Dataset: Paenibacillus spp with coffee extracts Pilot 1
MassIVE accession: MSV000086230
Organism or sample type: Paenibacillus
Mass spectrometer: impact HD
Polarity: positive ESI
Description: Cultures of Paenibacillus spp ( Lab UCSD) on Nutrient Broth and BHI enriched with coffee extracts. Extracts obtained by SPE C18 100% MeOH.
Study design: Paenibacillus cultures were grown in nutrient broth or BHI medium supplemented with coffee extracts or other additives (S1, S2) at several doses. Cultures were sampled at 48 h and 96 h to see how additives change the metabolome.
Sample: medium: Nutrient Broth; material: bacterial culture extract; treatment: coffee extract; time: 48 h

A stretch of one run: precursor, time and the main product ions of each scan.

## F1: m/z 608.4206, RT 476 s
64.9366 = 22;
90.9403 = 31;
104.9582 = 69;
132.9582 = 24;
158.9374 = 50;
166.9829 = 33;
172.9539 = 56;
177.0293 = 25;
186.9728 = 76;
200.9300 = 23;
210.0300 = 21;
228.9663 = 41;
240.9516 = 38;
254.9669 = 22;
323.1421 = 33;
605.4036 = 33;
606.3314 = 21;
606.4237 = 25;
608.4206 = 999

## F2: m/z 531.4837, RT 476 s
104.9591 = 40;
132.9582 = 57;
156.9593 = 35;
158.9357 = 45;
166.9831 = 52;
172.9578 = 50;
176.0414 = 119;
186.9752 = 61;
254.9668 = 38;
315.1781 = 66;
529.3385 = 49;
529.4004 = 50;
531.4841 = 999

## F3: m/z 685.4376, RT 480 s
104.9596 = 7;
519.2550 = 10;
685.4376 = 999

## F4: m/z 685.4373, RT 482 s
186.9714 = 7;
519.2590 = 7;
685.4368 = 999

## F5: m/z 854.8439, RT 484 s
172.9539 = 49;
186.1032 = 59;
214.9516 = 67;
228.9602 = 52;
240.9476 = 150;
254.9661 = 77;
377.9079 = 50;
438.7828 = 52;
447.2892 = 53;
454.9584 = 77;
493.3140 = 63;
554.3671 = 55;
612.9253 = 63;
685.4354 = 56;
758.0107 = 64;
785.5497 = 52;
786.5502 = 92;
811.0450 = 55;
815.5573 = 77;
825.5725 = 76;
825.8275 = 82;
826.3427 = 76;
840.0794 = 268;
840.3306 = 362;
840.5861 = 507;
840.8353 = 311;
841.0900 = 130;
841.3358 = 51;
844.5764 = 62;
851.0866 = 122;
851.3401 = 469;
851.5902 = 318;
851.8458 = 90;
852.0848 = 128;
852.6069 = 71;
854.8434 = 999

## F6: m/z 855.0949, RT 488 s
104.9581 = 68;
186.9694 = 68;
240.9481 = 189;
254.9633 = 129;
270.9757 = 71;
380.2289 = 81;
409.2670 = 66;
474.3108 = 92;
512.6717 = 65;
554.3663 = 117;
570.7114 = 90;
685.4373 = 87;
794.0031 = 71;
808.5436 = 99;
825.8367 = 113;
826.0767 = 85;
826.1670 = 70;
829.4590 = 69;
840.0884 = 584;
840.3290 = 685;
840.5836 = 389;
840.8309 = 379;
841.0812 = 285;
841.3312 = 78;
851.0864 = 113;
851.3449 = 265;
851.5839 = 263;
851.8448 = 450;
852.0997 = 167;
852.3521 = 134;
852.5703 = 69;
852.8445 = 74;
853.1658 = 103;
853.4781 = 191;
853.5804 = 77;
855.0923 = 999

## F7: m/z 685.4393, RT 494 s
685.4393 = 999

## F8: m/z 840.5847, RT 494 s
175.0094 = 119;
176.0401 = 78;
176.9898 = 183;
178.0974 = 62;
240.9512 = 127;
254.9649 = 64;
377.2388 = 91;
389.2469 = 72;
409.7617 = 62;
438.2761 = 98;
467.3015 = 66;
473.9767 = 75;
474.3141 = 127;
493.3224 = 60;
496.3319 = 67;
512.6680 = 68;
513.0069 = 99;
551.3681 = 64;
583.9008 = 64;
670.4564 = 69;
671.4820 = 68;
685.4407 = 231;
686.4413 = 766;
687.4476 = 841;
688.4520 = 147;
699.4794 = 129;
801.0582 = 67;
825.5761 = 169;
825.8214 = 152;
826.0717 = 211;
826.3262 = 272;
826.5895 = 123;
826.8311 = 85;
827.0776 = 105;
837.8250 = 66;
840.5838 = 999

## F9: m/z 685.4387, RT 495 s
685.4381 = 999

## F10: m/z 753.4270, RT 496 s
88.0760 = 130;
685.4382 = 999;
686.4417 = 545;
687.4438 = 120

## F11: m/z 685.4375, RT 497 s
685.4374 = 999

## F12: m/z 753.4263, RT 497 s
88.0755 = 101;
685.4368 = 999;
686.4412 = 514;
687.4458 = 128

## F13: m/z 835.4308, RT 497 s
685.4377 = 999;
686.4416 = 471;
687.4438 = 106

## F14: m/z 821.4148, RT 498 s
158.1275 = 92;
685.4376 = 999;
686.4398 = 476;
687.4437 = 115

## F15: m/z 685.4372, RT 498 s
685.4370 = 999

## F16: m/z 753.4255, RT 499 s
88.0757 = 91;
685.4367 = 999;
686.4400 = 561;
687.4417 = 113

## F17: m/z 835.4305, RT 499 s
685.4368 = 999;
686.4407 = 523;
687.4444 = 113

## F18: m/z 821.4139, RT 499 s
158.1279 = 73;
685.4371 = 999;
686.4394 = 509;
687.4434 = 106

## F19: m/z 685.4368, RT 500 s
685.4361 = 999

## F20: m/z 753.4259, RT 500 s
88.0754 = 82;
685.4355 = 999;
686.4393 = 551;
687.4423 = 119

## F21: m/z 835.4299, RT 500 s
685.4363 = 999;
686.4398 = 487;
687.4451 = 103

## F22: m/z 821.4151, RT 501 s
158.1277 = 66;
685.4361 = 999;
686.4384 = 474;
687.4429 = 108

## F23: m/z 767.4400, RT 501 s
101.0352 = 36;
102.0937 = 263;
685.4361 = 999;
686.4404 = 471;
687.4416 = 130

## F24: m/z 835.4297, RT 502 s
685.4352 = 999;
686.4387 = 505;
687.4412 = 126

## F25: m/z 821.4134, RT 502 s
158.1272 = 64;
685.4352 = 999;
686.4380 = 493;
687.4411 = 121

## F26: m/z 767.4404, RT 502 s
102.0936 = 334;
685.4357 = 999;
686.4400 = 496;
687.4425 = 118;
688.4407 = 32

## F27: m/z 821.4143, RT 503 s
158.1274 = 49;
685.4355 = 999;
686.4395 = 513;
687.4423 = 111

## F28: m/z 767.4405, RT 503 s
102.0934 = 199;
685.4350 = 999;
686.4401 = 490;
687.4430 = 119

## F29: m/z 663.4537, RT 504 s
166.9841 = 34;
172.9565 = 90;
186.9729 = 32;
383.1302 = 125;
384.1331 = 32;
439.1971 = 385;
440.2014 = 133;
495.2606 = 999;
496.2652 = 414;
551.3239 = 486;
552.3273 = 304;
553.3257 = 78;
607.3889 = 226;
608.3937 = 90;
661.3562 = 30;
663.4590 = 118

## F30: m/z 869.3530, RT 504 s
186.1001 = 57;
210.0296 = 112;
377.2383 = 52;
380.2354 = 54;
473.9723 = 44;
493.9929 = 45;
496.3232 = 68;
512.6708 = 54;
551.7072 = 53;
583.8893 = 56;
609.0766 = 43;
641.4387 = 46;
685.4376 = 326;
686.4344 = 128;
699.4728 = 49;
728.4939 = 48;
786.5411 = 70;
826.0803 = 92;
840.3298 = 56;
840.5941 = 77;
851.0925 = 47;
851.3389 = 145;
851.5972 = 93;
854.5920 = 114;
854.8460 = 143;
855.0859 = 178;
855.3442 = 140;
855.6085 = 44;
865.5922 = 58;
865.8419 = 145;
866.0939 = 64;
866.3591 = 71;
866.5975 = 70;
866.8622 = 52;
867.5859 = 53;
869.3516 = 999

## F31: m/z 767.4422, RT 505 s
102.0935 = 225;
685.4368 = 999;
686.4400 = 554;
687.4419 = 107

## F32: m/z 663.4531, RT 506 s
64.9385 = 33;
186.9726 = 47;
383.1344 = 139;
439.1979 = 353;
440.1969 = 184;
495.2627 = 999;
496.2664 = 297;
497.2714 = 38;
519.2600 = 33;
551.3249 = 444;
552.3300 = 255;
553.3329 = 52;
607.3903 = 242;
608.3901 = 126;
609.3996 = 35;
661.3508 = 57;
663.4474 = 45

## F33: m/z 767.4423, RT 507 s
102.0937 = 337;
685.4376 = 999;
686.4418 = 446;
687.4459 = 104

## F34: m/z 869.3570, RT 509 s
438.2796 = 43;
454.9639 = 55;
473.9773 = 41;
513.0070 = 43;
551.3694 = 52;
551.6996 = 55;
583.3900 = 42;
590.4007 = 40;
612.4147 = 54;
670.4551 = 44;
685.4360 = 187;
686.4374 = 100;
728.5013 = 49;
815.5706 = 43;
825.5729 = 52;
825.8318 = 57;
826.0738 = 86;
826.3461 = 43;
826.5707 = 53;
840.3415 = 66;
840.5927 = 77;
851.3506 = 50;
851.5872 = 59;
854.5950 = 61;
854.8482 = 181;
855.0909 = 128;
855.3401 = 126;
855.6099 = 95;
865.5912 = 66;
865.8502 = 95;
866.1042 = 112;
866.3561 = 51;
866.5908 = 64;
866.8523 = 39;
867.0844 = 40;
869.3571 = 999

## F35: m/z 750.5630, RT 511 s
88.0760 = 144;
685.4376 = 999;
686.4397 = 391;
687.4413 = 65

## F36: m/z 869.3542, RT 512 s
380.2413 = 40;
429.2762 = 47;
435.2759 = 74;
438.2806 = 53;
474.3151 = 44;
493.3210 = 73;
493.6539 = 39;
496.3187 = 47;
554.3746 = 38;
571.0529 = 38;
590.0639 = 40;
642.4444 = 42;
685.4304 = 79;
786.5424 = 38;
825.8261 = 77;
826.0739 = 137;
826.3228 = 45;
826.5767 = 45;
826.8283 = 45;
840.3228 = 47;
851.0925 = 64;
851.3441 = 66;
851.5942 = 42;
851.8436 = 46;
854.5903 = 99;
854.8497 = 152;
855.0880 = 193;
855.3416 = 169;
855.5923 = 78;
865.5891 = 50;
865.8439 = 82;
866.1057 = 94;
866.3483 = 82;
866.8333 = 40;
867.0977 = 66;
869.3521 = 999

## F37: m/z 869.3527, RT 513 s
117.0600 = 41;
254.9702 = 53;
380.2336 = 48;
409.2566 = 43;
438.2815 = 55;
473.9672 = 70;
513.3375 = 43;
532.0167 = 56;
571.0463 = 37;
590.7340 = 41;
612.4094 = 78;
641.9294 = 49;
825.5792 = 73;
825.8306 = 71;
826.0740 = 96;
826.3151 = 122;
826.5613 = 47;
840.0859 = 59;
840.3346 = 53;
840.5890 = 42;
851.3336 = 114;
851.5880 = 64;
852.5796 = 39;
854.5939 = 120;
854.8462 = 153;
855.0967 = 160;
855.3463 = 119;
855.6134 = 65;
855.8501 = 71;
865.5900 = 53;
865.8558 = 86;
866.1091 = 110;
866.3433 = 52;
866.8391 = 40;
867.1134 = 52;
869.3521 = 999

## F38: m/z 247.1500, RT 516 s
83.0242 = 70;
107.0280 = 160;
124.0565 = 999;
125.0659 = 53;
148.0598 = 343;
165.0875 = 69;
189.0906 = 59

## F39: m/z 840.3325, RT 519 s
172.9547 = 97;
176.0391 = 58;
176.9886 = 46;
214.9473 = 43;
240.9502 = 67;
254.9638 = 51;
435.2836 = 113;
474.3030 = 47;
493.3237 = 81;
493.6578 = 43;
494.0003 = 40;
513.0018 = 51;
551.3704 = 61;
559.5196 = 52;
571.0532 = 51;
583.3901 = 59;
641.9323 = 45;
685.4341 = 101;
686.4420 = 525;
687.4404 = 303;
699.9927 = 41;
727.4692 = 42;
729.0004 = 41;
738.5060 = 39;
757.5262 = 44;
758.0267 = 39;
786.5410 = 49;
787.0354 = 58;
797.0444 = 42;
825.5709 = 147;
825.8212 = 52;
826.0764 = 92;
826.3257 = 112;
826.5665 = 55;
837.4657 = 42;
840.3296 = 999

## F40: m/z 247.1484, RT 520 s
83.0231 = 112;
124.0561 = 999;
125.0584 = 54;
148.0586 = 394;
176.9910 = 58
